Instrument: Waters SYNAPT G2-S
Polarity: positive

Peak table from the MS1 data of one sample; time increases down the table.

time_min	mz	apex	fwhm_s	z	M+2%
23.22	446.267	5.4e2	7	-	-
23.23	291.137	5.1e2	5	-	-
23.25	175.625	4.6e2	3	-	-
23.29	291.136	7.5e2	1	-	-
23.30	229.051	5.5e2	5	-	-
23.32	205.162	5.8e2	1	-	-
23.32	140.002	4.6e2	3	-	-
23.35	158.997	4.6e2	1	-	-
23.43	229.051	5.3e2	4	-	-
23.45	175.625	5.8e2	2	-	-
23.45	491.274	8.1e2	3	-	-
23.50	491.278	7.3e2	5	-	-
23.50	345.282	5.2e2	2	-	-
23.56	447.251	9.4e2	4	-	-
23.57	345.281	4.5e2	3	-	-
23.58	446.266	5.0e2	3	-	-
23.64	229.050	6.5e2	2	-	-
23.64	175.626	4.7e2	1	-	-
23.67	175.626	4.6e2	3	-	-
23.68	205.163	4.6e2	1	-	-
23.72	229.051	4.8e2	2	-	-
23.73	446.266	4.7e2	3	-	-
23.83	491.276	7.4e2	2	-	-
23.85	229.050	6.2e2	2	-	-
23.89	175.626	5.1e2	1	-	-
23.89	446.266	5.8e2	8	-	-
23.96	491.277	8.0e2	1	-	-
23.98	140.003	6.2e2	1	-	-
24.01	345.283	4.9e2	3	-	-
24.07	229.048	5.6e2	2	-	-
24.07	446.266	5.7e2	4	-	-
24.15	175.626	5.6e2	1	-	-
24.17	291.137	6.4e2	1	-	-
24.20	229.050	6.2e2	9	-	-
24.21	447.251	8.0e2	14	1	-
24.30	345.284	4.7e2	1	-	-
24.30	205.163	5.0e2	1	-	-
24.35	229.050	5.0e2	5	-	-
24.38	175.626	5.5e2	2	-	-
24.40	140.002	4.7e2	1	-	-
24.40	205.163	6.1e2	1	2	-
24.43	175.625	4.9e2	2	-	-
24.52	491.279	4.7e2	1	-	-
24.55	229.050	9.3e2	1	-	-
24.55	205.162	4.6e2	1	2	-
24.57	140.002	4.6e2	2	-	-
24.58	491.276	6.8e2	4	-	-
24.60	447.256	7.7e2	1	-	-
24.61	446.267	5.4e2	6	-	-
24.64	205.163	6.2e2	2	2	-
24.65	447.251	9.3e2	4	1	-
24.67	291.139	4.8e2	3	-	-
24.71	175.626	5.4e2	1	-	-
24.71	446.268	5.2e2	5	1	-
24.76	291.137	6.6e2	7	-	-
24.76	175.625	4.5e2	3	-	-
24.78	98.976	1.1e3	40	-	-
24.79	446.268	6.2e2	3	-	-
24.82	205.161	5.6e2	1	-	-
24.87	447.251	8.7e2	4	-	-
